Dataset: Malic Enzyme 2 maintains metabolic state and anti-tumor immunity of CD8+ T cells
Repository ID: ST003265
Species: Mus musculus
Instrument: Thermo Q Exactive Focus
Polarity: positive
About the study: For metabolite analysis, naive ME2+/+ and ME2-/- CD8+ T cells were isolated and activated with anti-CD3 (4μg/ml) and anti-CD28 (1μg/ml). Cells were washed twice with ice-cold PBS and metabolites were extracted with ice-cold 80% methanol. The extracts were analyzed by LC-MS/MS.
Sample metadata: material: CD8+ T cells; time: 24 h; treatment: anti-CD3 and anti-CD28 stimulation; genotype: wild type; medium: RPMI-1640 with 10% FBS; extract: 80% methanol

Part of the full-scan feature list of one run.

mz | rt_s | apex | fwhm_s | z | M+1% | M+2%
136.940 | 853 | 3.9e7 | 4 | - | - | -
94.930 | 854 | 1.7e7 | 6 | - | - | -
294.929 | 854 | 3.2e6 | 21 | 1 | 8 | 16
218.943 | 856 | 3.2e6 | 21 | - | - | -
174.886 | 857 | 5.0e6 | 6 | - | - | -
136.940 | 859 | 4.7e7 | 8 | - | - | -
234.917 | 859 | 1.3e7 | 14 | - | - | -
212.842 | 859 | 1.2e7 | 7 | - | - | -
138.938 | 859 | 7.0e6 | 17 | - | - | -
332.894 | 859 | 3.8e6 | 14 | - | - | -
236.915 | 859 | 2.8e6 | 15 | - | - | -
268.809 | 859 | 2.8e6 | 7 | - | - | -
176.875 | 860 | 5.2e7 | 15 | - | - | -
94.930 | 860 | 2.0e7 | 7 | - | - | -
178.873 | 860 | 1.1e7 | 14 | 1 | 1 | -
96.928 | 860 | 2.9e6 | 18 | - | - | -
314.787 | 860 | 2.4e6 | 15 | - | - | -
94.930 | 861 | 1.6e7 | 9 | - | - | -
160.901 | 861 | 6.3e6 | 25 | - | - | -
356.076 | 864 | 2.7e6 | 5 | - | - | -
664.116 | 865 | 7.6e6 | 7 | 1 | 23 | 6
140.002 | 867 | 1.2e7 | 7 | - | - | -
340.081 | 867 | 6.8e6 | 7 | 1 | 11 | 4
181.028 | 867 | 4.3e6 | 12 | - | - | -
158.012 | 867 | 3.2e6 | 12 | - | - | -
74.096 | 868 | 3.5e6 | 12 | - | - | -
104.992 | 869 | 4.7e6 | 4 | - | - | -
322.070 | 869 | 3.6e6 | 7 | 1 | 12 | -
144.927 | 869 | 2.6e6 | 5 | - | - | -
278.881 | 873 | 6.9e6 | 7 | - | - | -
180.904 | 873 | 6.9e6 | 8 | - | - | -
398.839 | 873 | 4.7e6 | 7 | - | - | -
158.922 | 873 | 4.0e6 | 7 | - | - | -
300.863 | 873 | 3.1e6 | 10 | - | - | -
360.883 | 874 | 8.2e6 | 6 | - | - | -
338.902 | 874 | 5.2e6 | 6 | - | - | -
120.966 | 874 | 5.0e6 | 7 | - | - | -
578.819 | 874 | 3.1e6 | 6 | - | - | -
262.907 | 876 | 1.2e8 | 8 | - | - | -
382.865 | 876 | 7.0e7 | 7 | - | - | -
502.824 | 876 | 2.7e7 | 7 | - | - | -
240.925 | 876 | 1.9e7 | 7 | - | - | -
622.783 | 876 | 1.5e7 | 7 | - | - | -
600.801 | 876 | 1.1e7 | 6 | - | - | -
480.842 | 876 | 9.0e6 | 7 | - | - | -
244.896 | 876 | 8.2e6 | 8 | - | - | -
742.742 | 876 | 7.4e6 | 5 | 1 | 1 | 5
764.724 | 876 | 4.6e6 | 6 | - | - | -
458.860 | 876 | 4.0e6 | 6 | - | - | -
862.701 | 876 | 3.8e6 | 5 | - | - | -
720.760 | 876 | 3.3e6 | 6 | - | - | -
884.683 | 876 | 3.0e6 | 6 | - | - | -
124.937 | 876 | 2.9e6 | 14 | - | - | -
698.778 | 876 | 2.4e6 | 7 | - | - | -
104.992 | 877 | 1.2e8 | 7 | - | - | -
284.889 | 877 | 6.6e7 | 9 | - | - | -
404.847 | 877 | 3.8e7 | 7 | - | - | -
524.806 | 877 | 1.7e7 | 7 | - | - | -
546.788 | 877 | 1.1e7 | 6 | - | - | -
644.765 | 877 | 8.5e6 | 6 | - | - | -
666.747 | 877 | 6.4e6 | 6 | - | - | -
786.706 | 877 | 3.6e6 | 7 | - | - | -
688.729 | 877 | 2.7e6 | 6 | - | - | -
266.878 | 877 | 2.5e6 | 9 | - | - | -
808.688 | 877 | 2.4e6 | 7 | - | - | -
906.664 | 877 | 2.4e6 | 3 | - | - | -
426.829 | 878 | 2.2e7 | 7 | - | - | -
448.811 | 878 | 1.2e7 | 8 | - | - | -
568.770 | 878 | 6.6e6 | 7 | - | - | -
470.793 | 878 | 4.7e6 | 8 | - | - | -
590.752 | 878 | 3.8e6 | 6 | - | - | -
306.871 | 879 | 3.4e7 | 8 | - | - | -
388.874 | 879 | 2.6e7 | 8 | - | - | -
366.892 | 879 | 1.4e7 | 9 | - | - | -
328.853 | 879 | 9.3e6 | 9 | - | - | -
530.814 | 879 | 4.8e6 | 8 | - | - | -
508.832 | 879 | 4.0e6 | 7 | - | - | -
288.860 | 879 | 3.2e6 | 9 | - | - | -
657.123 | 879 | 2.8e6 | 7 | - | - | -
552.796 | 879 | 2.4e6 | 7 | - | - | -
613.159 | 879 | 2.4e6 | 7 | - | - | -
164.930 | 880 | 1.7e8 | 14 | - | - | -
246.933 | 880 | 6.3e7 | 13 | - | - | -
186.912 | 880 | 2.6e7 | 14 | - | - | -
470.877 | 880 | 1.3e7 | 10 | - | - | -
410.855 | 880 | 1.1e7 | 8 | - | - | -
308.907 | 880 | 9.0e6 | 12 | - | - | -
226.904 | 880 | 8.9e6 | 12 | - | - | -
552.880 | 880 | 7.5e6 | 10 | - | - | -
492.859 | 880 | 6.8e6 | 9 | - | - | -
574.861 | 880 | 4.0e6 | 10 | - | - | -
204.922 | 880 | 3.0e6 | 14 | - | - | -
336.902 | 880 | 3.0e6 | 14 | - | - | -
612.817 | 880 | 2.7e6 | 8 | - | - | -
268.915 | 881 | 5.9e7 | 16 | - | - | -
328.936 | 881 | 2.9e7 | 17 | - | - | -
634.883 | 881 | 4.6e6 | 14 | - | - | -
456.882 | 881 | 3.3e6 | 13 | - | - | -
351.921 | 881 | 2.8e6 | 15 | - | - | -
656.865 | 881 | 2.4e6 | 12 | - | - | -
716.886 | 883 | 4.1e6 | 9 | - | - | -
434.900 | 883 | 3.6e6 | 15 | - | - | -
350.918 | 884 | 5.8e7 | 17 | - | - | -
185.990 | 884 | 1.5e7 | 4 | - | - | -
410.939 | 884 | 1.1e7 | 17 | - | - | -
305.949 | 884 | 6.1e6 | 7 | - | - | -
390.910 | 884 | 5.9e6 | 17 | - | - | -
431.916 | 884 | 4.2e6 | 7 | - | - | -
598.906 | 884 | 3.0e6 | 16 | - | - | -
538.885 | 884 | 3.0e6 | 14 | - | - | -
104.992 | 885 | 2.9e8 | 5 | - | - | -
207.972 | 885 | 2.7e7 | 8 | - | - | -
492.942 | 885 | 2.0e7 | 20 | - | - | -
289.975 | 885 | 1.3e7 | 7 | - | - | -
554.916 | 885 | 4.9e6 | 20 | - | - | -
327.931 | 885 | 4.9e6 | 7 | - | - | -
472.913 | 885 | 4.3e6 | 16 | - | - | -
516.903 | 885 | 4.1e6 | 16 | - | - | -
620.888 | 885 | 3.5e6 | 16 | - | - | -
329.968 | 885 | 3.3e6 | 8 | - | - | -
268.988 | 885 | 3.3e6 | 6 | - | - | -
349.913 | 885 | 3.0e6 | 7 | - | - | -
411.970 | 885 | 2.9e6 | 6 | - | - | -
247.964 | 885 | 2.5e6 | 6 | - | - | -
513.919 | 885 | 2.4e6 | 5 | - | - | -
432.921 | 886 | 2.3e7 | 18 | 1 | 7 | -
514.924 | 886 | 2.1e7 | 21 | - | - | -
574.945 | 886 | 1.5e7 | 20 | - | - | -
371.978 | 886 | 1.1e7 | 8 | - | - | -
164.008 | 886 | 9.3e6 | 7 | - | - | -
453.981 | 886 | 7.5e6 | 8 | - | - | -
535.984 | 886 | 6.8e6 | 8 | - | - | -
617.987 | 886 | 5.6e6 | 7 | - | - | -
636.920 | 886 | 4.9e6 | 16 | - | - | -
842.937 | 886 | 4.7e6 | 24 | - | - | -
142.026 | 886 | 4.0e6 | 7 | - | - | -
762.912 | 886 | 2.9e6 | 18 | - | - | -
699.990 | 886 | 2.8e6 | 8 | - | - | -
415.922 | 886 | 2.5e6 | 10 | - | - | -
104.994 | 887 | 1.0e7 | 3 | - | - | -
268.988 | 887 | 5.5e6 | 6 | - | - | -
316.921 | 887 | 3.5e6 | 22 | - | - | -
702.891 | 887 | 2.9e6 | 13 | - | - | -
526.904 | 887 | 2.6e6 | 14 | - | - | -
360.947 | 887 | 2.4e6 | 24 | - | - | -
596.927 | 888 | 2.1e7 | 24 | - | - | -
661.932 | 888 | 4.9e6 | 18 | - | - | -
680.909 | 888 | 3.1e6 | 16 | - | - | -
254.983 | 889 | 3.8e7 | 43 | - | - | -
608.949 | 889 | 1.1e7 | 19 | - | - | -
579.928 | 889 | 5.3e6 | 19 | - | - | -
497.925 | 889 | 4.7e6 | 11 | - | - | -
656.948 | 889 | 4.6e6 | 23 | - | - | -
702.934 | 889 | 4.5e6 | 23 | - | - | -
538.927 | 889 | 3.2e6 | 16 | - | - | -
442.950 | 889 | 3.2e6 | 23 | - | - | -
403.941 | 889 | 2.5e6 | 13 | - | - | -
104.994 | 891 | 1.1e7 | 3 | - | - | -
90.977 | 891 | 4.8e6 | 46 | - | - | -
456.924 | 891 | 3.0e6 | 15 | - | - | -
907.940 | 891 | 2.6e6 | 19 | - | - | -
678.930 | 892 | 1.8e7 | 23 | - | - | -
526.946 | 892 | 8.9e6 | 26 | - | - | -
649.951 | 892 | 8.9e6 | 24 | - | - | -
444.943 | 892 | 5.5e6 | 16 | - | - | -
293.963 | 892 | 5.4e6 | 43 | - | - | -
825.938 | 892 | 2.9e6 | 24 | - | - | -
186.995 | 893 | 3.8e8 | 20 | - | - | -
760.933 | 893 | 9.5e6 | 23 | - | - | -
485.944 | 893 | 8.4e6 | 22 | - | - | -
344.984 | 893 | 6.5e6 | 24 | - | - | -
719.972 | 893 | 6.3e6 | 31 | - | - | -
620.930 | 893 | 6.0e6 | 15 | - | - | -
278.944 | 893 | 3.6e6 | 35 | - | - | -
743.935 | 893 | 3.2e6 | 20 | - | - | -
556.469 | 893 | 3.2e6 | 22 | - | - | -
597.930 | 893 | 3.1e6 | 17 | - | - | -
426.987 | 893 | 3.0e6 | 25 | - | - | -
531.960 | 893 | 2.5e6 | 9 | - | - | -
514.966 | 894 | 1.3e7 | 23 | - | - | -
567.948 | 894 | 8.3e6 | 23 | - | - | -
172.980 | 894 | 7.7e6 | 45 | - | - | -
268.989 | 894 | 6.2e6 | 9 | - | - | -
813.958 | 894 | 4.3e6 | 30 | - | - | -
679.473 | 894 | 2.5e6 | 9 | - | - | -
960.964 | 894 | 2.4e6 | 8 | - | - | -
718.923 | 894 | 2.4e6 | 15 | - | - | -
104.992 | 895 | 4.1e8 | 10 | - | - | -
473.964 | 895 | 8.0e6 | 25 | - | - | -
468.946 | 895 | 3.0e6 | 14 | - | - | -
678.974 | 896 | 8.0e6 | 22 | - | - | -
375.966 | 896 | 4.8e6 | 42 | - | - | -
508.990 | 896 | 3.9e6 | 34 | - | - | -
515.467 | 896 | 3.6e6 | 17 | - | - | -
638.471 | 896 | 2.7e6 | 22 | - | - | -
672.996 | 896 | 2.4e6 | 16 | - | - | -
596.969 | 897 | 1.1e7 | 25 | - | - | -
760.973 | 897 | 6.7e6 | 34 | - | - | -
731.954 | 897 | 5.8e6 | 24 | - | - | -
606.956 | 897 | 4.6e6 | 39 | - | - | -
84.557 | 897 | 4.3e6 | 10 | - | - | -
784.937 | 897 | 3.6e6 | 22 | - | - | -
104.995 | 897 | 3.6e6 | 6 | - | - | -
895.959 | 897 | 3.5e6 | 24 | - | - | -
666.001 | 897 | 2.6e6 | 34 | - | - | -
527.448 | 897 | 2.5e6 | 19 | - | - | -
637.970 | 899 | 9.8e6 | 19 | - | - | -
597.470 | 899 | 4.9e6 | 18 | - | - | -
772.956 | 899 | 4.5e6 | 24 | - | - | -
432.963 | 899 | 4.4e6 | 21 | - | - | -
924.939 | 899 | 2.6e6 | 14 | - | - | -
720.473 | 899 | 2.6e6 | 21 | - | - | -
418.988 | 900 | 2.2e7 | 41 | - | - | -
690.953 | 900 | 6.9e6 | 23 | - | - | -
206.055 | 900 | 6.4e6 | 11 | - | - | -
662.475 | 900 | 6.3e6 | 27 | - | - | -
474.046 | 900 | 6.1e6 | 13 | - | - | -
228.037 | 900 | 5.6e6 | 13 | - | - | -
184.073 | 900 | 4.3e6 | 11 | - | - | -
754.008 | 900 | 2.5e6 | 28 | - | - | -
268.989 | 901 | 7.1e6 | 15 | - | - | -
310.040 | 901 | 6.5e6 | 14 | - | - | -
269.007 | 901 | 6.4e6 | 22 | - | - | -
621.473 | 901 | 6.2e6 | 35 | - | - | -
392.043 | 901 | 4.9e6 | 13 | - | - | -
556.049 | 901 | 4.5e6 | 11 | - | - | -
638.052 | 901 | 3.5e6 | 10 | - | - | -
936.960 | 901 | 3.0e6 | 23 | - | - | -
713.007 | 901 | 2.7e6 | 26 | - | - | -
658.533 | 901 | 2.5e6 | 5 | - | - | -
664.998 | 902 | 1.3e7 | 34 | - | - | -
703.978 | 902 | 1.2e7 | 34 | - | - | -
829.004 | 902 | 8.4e6 | 32 | 1 | 25 | -
601.983 | 902 | 5.9e6 | 30 | - | - | -
843.521 | 902 | 5.2e6 | 22 | - | - | -
867.482 | 902 | 4.4e6 | 30 | - | - | -
786.983 | 902 | 2.6e6 | 28 | - | - | -
255.986 | 902 | 2.5e6 | 31 | - | - | -
772.997 | 903 | 1.7e7 | 26 | - | - | -
555.967 | 903 | 1.3e7 | 24 | - | - | -
104.994 | 903 | 1.2e7 | 6 | - | - | -
269.008 | 903 | 6.8e6 | 11 | - | - | -
642.985 | 903 | 5.3e6 | 31 | - | - | -
966.526 | 903 | 5.1e6 | 13 | - | - | -
732.998 | 903 | 5.0e6 | 7 | - | - | -
924.978 | 903 | 4.0e6 | 27 | - | - | -
588.510 | 903 | 3.1e6 | 8 | - | - | -
965.980 | 903 | 2.9e6 | 26 | - | - | -
721.018 | 903 | 2.8e6 | 19 | - | - | -
802.475 | 903 | 2.6e6 | 31 | - | - | -
748.004 | 903 | 2.5e6 | 29 | - | - | -
531.961 | 903 | 2.5e6 | 20 | - | - | -
579.970 | 904 | 1.8e7 | 34 | - | - | -
801.973 | 904 | 6.0e6 | 31 | - | - | -
679.515 | 904 | 5.7e6 | 22 | - | - | -
353.005 | 904 | 5.4e6 | 34 | - | - | -
774.000 | 904 | 3.7e6 | 25 | - | - | -
501.995 | 904 | 3.1e6 | 39 | - | - | -
613.964 | 904 | 3.0e6 | 19 | - | - | -
993.010 | 904 | 3.0e6 | 14 | - | - | -
104.992 | 905 | 4.1e8 | 9 | - | - | -
568.491 | 905 | 1.6e7 | 28 | - | - | -
720.015 | 905 | 1.5e7 | 25 | - | - | -
336.986 | 905 | 9.4e6 | 41 | - | - | -
584.983 | 905 | 8.8e6 | 26 | - | - | -
978.004 | 905 | 5.9e6 | 24 | - | - | -
524.953 | 905 | 5.4e6 | 26 | - | - | -
795.010 | 905 | 3.2e6 | 19 | - | - | -
556.009 | 905 | 3.0e6 | 19 | - | - | -
927.028 | 905 | 2.5e6 | 26 | - | - | -
351.001 | 907 | 2.6e8 | 40 | - | - | -
802.018 | 907 | 1.4e7 | 26 | - | - | -
638.012 | 907 | 1.3e7 | 26 | - | - | -
621.975 | 907 | 1.2e7 | 35 | - | - | -
747.001 | 907 | 1.0e7 | 31 | - | - | -
599.015 | 907 | 1.0e7 | 34 | - | - | -
527.990 | 907 | 6.3e6 | 27 | - | - | -
673.954 | 907 | 5.9e6 | 38 | - | - | -
826.481 | 907 | 5.6e6 | 26 | - | - | -
595.974 | 907 | 4.7e6 | 24 | - | - | -
911.007 | 907 | 3.9e6 | 32 | - | - | -
854.959 | 907 | 3.3e6 | 26 | - | - | -
590.994 | 907 | 2.9e6 | 36 | - | - | -
186.989 | 907 | 2.9e6 | 15 | - | - | -
597.512 | 907 | 2.7e6 | 18 | - | - | -
826.982 | 907 | 2.5e6 | 9 | - | - | -
749.491 | 907 | 2.5e6 | 11 | - | - | -
500.992 | 908 | 2.6e7 | 36 | - | - | -
813.998 | 908 | 1.5e7 | 26 | - | - | -
609.493 | 908 | 1.5e7 | 28 | - | - | -
896.001 | 908 | 9.3e6 | 27 | - | - | -
516.986 | 908 | 4.0e6 | 42 | - | - | -
765.989 | 908 | 3.8e6 | 31 | - | - | -
806.991 | 908 | 3.3e6 | 11 | - | - | -
478.978 | 908 | 3.2e6 | 7 | - | - | -
900.973 | 908 | 2.8e6 | 13 | - | - | -
626.486 | 908 | 2.8e6 | 9 | - | - | -
268.937 | 908 | 2.5e6 | 32 | - | - | -
227.991 | 908 | 2.5e6 | 48 | - | - | -
104.992 | 909 | 4.4e8 | 6 | - | - | -
498.469 | 909 | 3.9e6 | 35 | - | - | -
622.976 | 909 | 3.4e6 | 27 | - | - | -
912.995 | 909 | 2.8e6 | 7 | - | - | -
766.491 | 909 | 2.4e6 | 11 | - | - | -
755.957 | 910 | 5.9e6 | 27 | - | - | -
585.484 | 910 | 4.5e6 | 12 | - | - | -
390.994 | 910 | 4.0e6 | 42 | - | - | -
540.973 | 910 | 3.5e6 | 36 | - | - | -
949.987 | 910 | 3.4e6 | 31 | - | - | -
847.992 | 910 | 3.3e6 | 8 | - | - | -
515.033 | 910 | 3.3e6 | 32 | - | - | -
704.979 | 910 | 3.3e6 | 32 | - | - | -
815.001 | 910 | 2.5e6 | 19 | - | - | -
104.992 | 911 | 4.0e8 | 8 | - | - | -
539.972 | 911 | 1.1e7 | 36 | - | - | -
580.472 | 911 | 6.5e6 | 33 | - | - | -
457.969 | 911 | 6.3e6 | 40 | - | - | -
539.470 | 911 | 5.8e6 | 33 | - | - | -
609.994 | 911 | 5.0e6 | 31 | - | - | -
433.023 | 911 | 2.7e6 | 6 | - | - | -
104.992 | 912 | 4.2e8 | 3 | - | - | -
814.500 | 912 | 8.3e6 | 26 | - | - | -
560.982 | 912 | 7.0e6 | 31 | - | - | -
785.479 | 912 | 4.9e6 | 26 | - | - | -
188.999 | 912 | 4.4e6 | 39 | - | - | -
878.961 | 912 | 4.4e6 | 27 | - | - | -
761.473 | 912 | 3.2e6 | 6 | - | - | -
515.027 | 912 | 2.9e6 | 14 | - | - | -
187.001 | 912 | 2.7e6 | 11 | - | - | -
432.963 | 912 | 2.5e6 | 9 | - | - | -
269.060 | 912 | 2.5e6 | 15 | - | - | -
784.978 | 913 | 4.6e7 | 33 | - | - | -
825.979 | 913 | 1.3e7 | 25 | - | - | -
650.494 | 913 | 1.1e7 | 31 | - | - | -
444.985 | 913 | 6.8e6 | 33 | - | - | -
989.985 | 913 | 4.8e6 | 26 | - | - | -
269.012 | 913 | 3.2e6 | 8 | - | - | -
674.455 | 913 | 2.7e6 | 13 | - | - | -
660.964 | 913 | 2.5e6 | 35 | - | - | -
684.488 | 913 | 2.5e6 | 10 | - | - | -
702.975 | 914 | 7.0e7 | 35 | - | - | -
527.490 | 914 | 1.5e7 | 31 | - | - | -
435.009 | 914 | 1.0e7 | 38 | - | - | -
519.980 | 914 | 6.3e6 | 32 | - | - | -
966.024 | 914 | 6.2e6 | 25 | - | - | -
78.108 | 914 | 3.3e6 | 24 | - | - | -
502.980 | 914 | 3.1e6 | 25 | - | - | -
941.975 | 914 | 2.5e6 | 15 | - | - | -
268.998 | 916 | 1.0e9 | 40 | 1 | 7 | 1
104.992 | 916 | 4.7e8 | 3 | - | - | -
433.004 | 916 | 4.4e8 | 36 | 1 | 11 | -
186.995 | 916 | 4.3e8 | 25 | 1 | 5 | -
538.969 | 916 | 9.4e7 | 38 | - | - | -
456.965 | 916 | 6.3e7 | 41 | - | - | -
516.011 | 916 | 5.8e7 | 34 | 1 | 24 | -
352.005 | 916 | 2.3e7 | 40 | - | - | -
844.023 | 916 | 2.0e7 | 30 | - | - | -
661.973 | 916 | 1.5e7 | 33 | 1 | 16 | -
855.000 | 916 | 1.2e7 | 27 | 2 | 60 | -
543.982 | 916 | 9.3e6 | 26 | - | - | -
681.018 | 916 | 8.7e6 | 31 | - | - | -
907.982 | 916 | 7.9e6 | 26 | - | - | -
486.488 | 916 | 7.6e6 | 31 | - | - | -
703.476 | 916 | 6.8e6 | 20 | - | - | -
837.959 | 916 | 5.8e6 | 19 | - | - | -
472.997 | 916 | 5.7e6 | 41 | - | - | -
707.988 | 916 | 4.4e6 | 28 | - | - | -
724.988 | 916 | 4.3e6 | 26 | - | - | -
908.483 | 916 | 3.8e6 | 26 | - | - | -
736.967 | 916 | 3.3e6 | 30 | - | - | -
818.970 | 916 | 3.1e6 | 19 | - | - | -
654.965 | 916 | 2.8e6 | 11 | - | - | -
515.007 | 917 | 4.5e8 | 34 | - | - | -
597.011 | 917 | 2.6e8 | 33 | 1 | 16 | -
679.014 | 917 | 1.8e8 | 32 | - | - | -
620.972 | 917 | 8.0e7 | 35 | - | - | -
526.988 | 917 | 5.3e7 | 31 | - | - | -
608.991 | 917 | 4.2e7 | 31 | - | - | -
649.993 | 917 | 3.7e7 | 30 | - | - | -
485.986 | 917 | 2.7e7 | 33 | - | - | -
762.020 | 917 | 2.6e7 | 28 | - | - | -
497.967 | 917 | 1.7e7 | 35 | - | - | -
582.995 | 917 | 1.7e7 | 39 | 1 | 16 | -
743.976 | 917 | 1.4e7 | 27 | 1 | 18 | -
691.496 | 917 | 1.1e7 | 31 | - | - | -
732.497 | 917 | 9.8e6 | 28 | - | - | -
785.981 | 917 | 9.8e6 | 33 | - | - | -
75.446 | 917 | 8.7e6 | 31 | - | - | -
845.025 | 917 | 5.5e6 | 27 | - | - | -
937.504 | 917 | 5.3e6 | 9 | - | - | -
688.959 | 917 | 4.9e6 | 39 | - | - | -
883.977 | 917 | 4.7e6 | 30 | - | - | -
638.514 | 917 | 4.4e6 | 27 | - | - | -
691.996 | 917 | 4.3e6 | 26 | - | - | -
789.991 | 917 | 4.0e6 | 23 | - | - | -
919.963 | 917 | 3.3e6 | 27 | - | - | -
960.964 | 917 | 3.0e6 | 18 | - | - | -
803.020 | 917 | 2.8e6 | 7 | - | - | -
929.995 | 917 | 2.5e6 | 8 | - | - | -
104.992 | 918 | 4.0e8 | 6 | - | - | -
